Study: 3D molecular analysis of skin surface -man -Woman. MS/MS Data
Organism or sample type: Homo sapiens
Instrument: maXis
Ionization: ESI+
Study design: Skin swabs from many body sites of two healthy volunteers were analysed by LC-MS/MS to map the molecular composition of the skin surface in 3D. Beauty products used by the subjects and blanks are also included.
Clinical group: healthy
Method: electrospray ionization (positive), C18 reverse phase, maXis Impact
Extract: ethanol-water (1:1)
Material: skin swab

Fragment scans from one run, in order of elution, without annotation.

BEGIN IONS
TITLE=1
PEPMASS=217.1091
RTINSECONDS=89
217.1070 999
156.9644 532
215.1219 510
201.9233 467
199.0962 423
195.0199 413
194.9504 402
201.0697 380
175.1575 54
END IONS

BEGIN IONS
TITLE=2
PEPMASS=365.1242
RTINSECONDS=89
188.1713 999
322.7549 999
311.1227 979
184.0092 939
313.2537 939
193.0791 879
316.0074 839
341.2410 839
360.2533 839
363.3311 839
354.3505 799
280.9825 700
363.2249 700
329.9422 679
END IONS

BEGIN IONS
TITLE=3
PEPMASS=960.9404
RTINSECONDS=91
828.5539 999
740.9191 823
758.3677 803
760.0898 764
639.0015 705
667.7652 686
869.8173 666
848.6747 607
787.4943 588
598.0172 568
786.5004 549
880.8760 509
723.4326 490
846.9708 490
END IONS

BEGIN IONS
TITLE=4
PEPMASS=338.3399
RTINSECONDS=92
98.9369 999
302.8751 999
321.2118 919
244.9910 899
272.8679 899
309.0721 879
137.9556 779
323.2124 739
320.9407 619
158.9705 579
303.1939 579
332.9059 359
154.1592 260
328.3748 260
END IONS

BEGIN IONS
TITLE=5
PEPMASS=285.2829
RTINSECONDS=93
103.0729 999
157.1239 742
187.1678 709
246.9027 693
201.1938 677
223.9834 612
247.2374 612
265.2451 580
98.9667 516
268.2715 484
283.1472 484
99.0399 467
192.8689 161
END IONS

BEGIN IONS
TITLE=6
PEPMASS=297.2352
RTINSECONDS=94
275.2535 999
257.2448 931
159.1437 543
257.0437 534
116.9014 437
297.2315 417
181.1235 388
282.0477 369
239.2400 320
186.0232 310
228.9132 310
245.1544 310
259.2534 310
276.2615 262
END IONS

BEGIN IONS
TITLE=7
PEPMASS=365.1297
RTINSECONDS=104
192.9905 999
205.1257 999
243.0990 999
305.0718 999
270.0872 886
95.0851 840
244.9458 840
323.2126 840
289.8592 818
331.1797 818
359.2377 681
307.0601 636
254.1101 613
341.1453 295
END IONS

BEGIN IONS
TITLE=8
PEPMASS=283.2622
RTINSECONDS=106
95.0793 999
139.1129 963
244.7402 928
247.2361 856
263.0584 767
101.0566 749
143.1037 749
245.0018 749
281.1459 731
END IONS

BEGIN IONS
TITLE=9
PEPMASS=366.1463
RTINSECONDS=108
329.0461 999
268.2651 761
175.1469 690
206.0360 476
242.7655 119
END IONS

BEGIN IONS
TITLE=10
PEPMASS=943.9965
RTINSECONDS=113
943.9944 999
766.4185 330
320.3420 323
389.7829 323
664.7589 301
858.0177 272
258.7537 257
421.3497 257
779.1021 242
628.8587 213
858.8983 213
565.8798 206
731.1293 206
362.2882 198
END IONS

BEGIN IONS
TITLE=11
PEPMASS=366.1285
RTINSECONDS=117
214.8942 999
364.2383 999
324.9001 782
341.2520 782
360.7293 673
276.9237 521
END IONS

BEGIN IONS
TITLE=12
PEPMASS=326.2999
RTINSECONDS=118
285.2803 999
267.2677 349
164.1107 229
112.1181 225
286.2806 225
131.1023 215
135.1161 210
123.1149 205
265.1447 205
171.1347 196
209.0007 191
201.9229 186
284.2951 163
299.8038 158
END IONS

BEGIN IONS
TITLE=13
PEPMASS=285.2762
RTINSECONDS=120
285.2776 999
205.1884 279
244.9988 224
269.1623 193
271.2725 189
264.1604 177
283.2155 177
135.1137 173
145.1226 157
215.2006 157
177.1624 150
257.2480 150
125.0949 142
164.1489 138
END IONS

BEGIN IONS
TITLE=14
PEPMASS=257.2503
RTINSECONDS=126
157.1738 999
167.1330 861
210.0405 809
239.1530 758
163.1558 654
204.9432 500
173.9030 379
END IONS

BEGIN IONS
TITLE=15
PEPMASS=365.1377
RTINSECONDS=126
365.1373 999
284.0366 219
322.7689 215
324.2509 191
264.0050 143
322.0112 111
349.1801 103
135.0466 100
349.6824 76
253.3142 24
344.2622 20
END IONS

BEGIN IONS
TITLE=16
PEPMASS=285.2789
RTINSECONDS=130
285.2813 999
250.1156 584
157.0167 565
129.0887 500
187.1679 500
103.0727 434
161.1335 424
178.1689 415
111.0815 396
173.1690 396
205.1742 386
262.9907 386
99.0439 377
153.1280 377
END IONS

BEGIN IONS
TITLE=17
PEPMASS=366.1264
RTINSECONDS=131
136.9290 999
337.9583 519
END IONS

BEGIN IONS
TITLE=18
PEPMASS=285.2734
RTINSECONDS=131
285.2763 999
201.1876 467
196.0162 440
197.1911 440
215.1965 403
100.9946 385
121.1069 385
212.0010 385
229.2296 376
150.1405 367
267.1580 367
115.0709 358
213.8830 339
146.1198 321
END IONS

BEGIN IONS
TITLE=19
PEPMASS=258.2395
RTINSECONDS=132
117.0930 999
187.1680 750
84.9744 735
237.7448 558
163.0797 514
223.0492 514
219.2193 485
123.1127 382
135.1092 367
145.0939 353
220.9082 309
211.0082 88
END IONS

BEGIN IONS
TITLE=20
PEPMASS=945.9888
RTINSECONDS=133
943.9943 999
717.8389 123
404.9703 103
856.6955 103
764.1782 100
932.0095 91
815.2197 88
854.1109 88
835.5643 82
621.0178 68
852.3319 53
930.0054 26
929.8962 24
END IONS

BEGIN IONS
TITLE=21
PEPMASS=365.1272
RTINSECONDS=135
229.0365 999
271.9480 851
341.1597 833
342.1567 759
145.1465 740
324.0394 722
183.0329 703
325.9339 685
260.9352 647
221.1801 611
250.8241 574
300.9142 555
319.1531 537
272.9434 481
END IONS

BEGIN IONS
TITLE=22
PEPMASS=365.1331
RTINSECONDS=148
365.1358 999
250.8875 187
197.1492 177
251.7331 157
331.2668 157
300.9319 144
323.2236 137
359.2568 137
341.2375 134
334.1348 130
289.1923 127
166.1389 117
363.2174 117
171.1300 110
END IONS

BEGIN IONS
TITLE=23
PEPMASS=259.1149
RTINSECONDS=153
257.2460 999
223.1294 203
193.9623 199
217.1320 158
211.7866 154
216.9414 154
241.9800 140
198.0472 122
162.1507 104
188.1768 59
244.7294 23
END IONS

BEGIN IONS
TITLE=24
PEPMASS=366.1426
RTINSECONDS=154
161.9888 999
211.9951 958
183.1893 918
341.2358 918
262.9391 897
323.2306 836
270.0709 815
343.0265 815
227.1550 775
212.9264 734
295.0943 734
188.2122 673
359.2340 632
265.0605 204
END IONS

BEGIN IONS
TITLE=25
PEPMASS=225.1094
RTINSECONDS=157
141.9612 999
124.0485 570
223.0897 500
199.9928 491
177.0483 403
142.0863 386
97.9692 377
112.9562 377
145.0985 377
186.9616 377
191.1451 377
182.1938 350
191.1808 350
113.9611 333
END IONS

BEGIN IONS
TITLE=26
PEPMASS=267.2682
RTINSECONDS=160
197.2022 999
246.0871 812
146.1675 711
265.1431 643
150.1018 559
251.1869 542
265.0993 525
198.9585 305
216.0306 102
END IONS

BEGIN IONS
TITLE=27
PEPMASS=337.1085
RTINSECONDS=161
337.1039 999
202.9929 473
277.0692 410
335.2121 410
181.1636 357
291.0802 303
335.1064 303
293.9123 268
181.0886 214
228.2420 89
END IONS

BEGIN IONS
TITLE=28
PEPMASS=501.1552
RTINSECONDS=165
501.1553 999
125.0192 309
259.9044 270
314.0114 263
438.2667 263
251.9477 243
255.0405 243
219.1013 210
203.0557 177
343.1406 171
290.8630 164
459.7658 92
331.1397 79
458.3458 39
END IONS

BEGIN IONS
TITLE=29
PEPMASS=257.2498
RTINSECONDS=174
257.2464 999
186.0669 290
196.9705 261
238.2301 227
255.0853 227
177.1043 217
221.1125 208
86.9972 198
95.0988 198
128.0800 193
244.7436 183
187.9831 169
219.1075 169
203.1098 164
END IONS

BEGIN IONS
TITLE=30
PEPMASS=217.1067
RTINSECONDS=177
119.8878 999
135.0491 960
197.0207 799
119.0850 759
END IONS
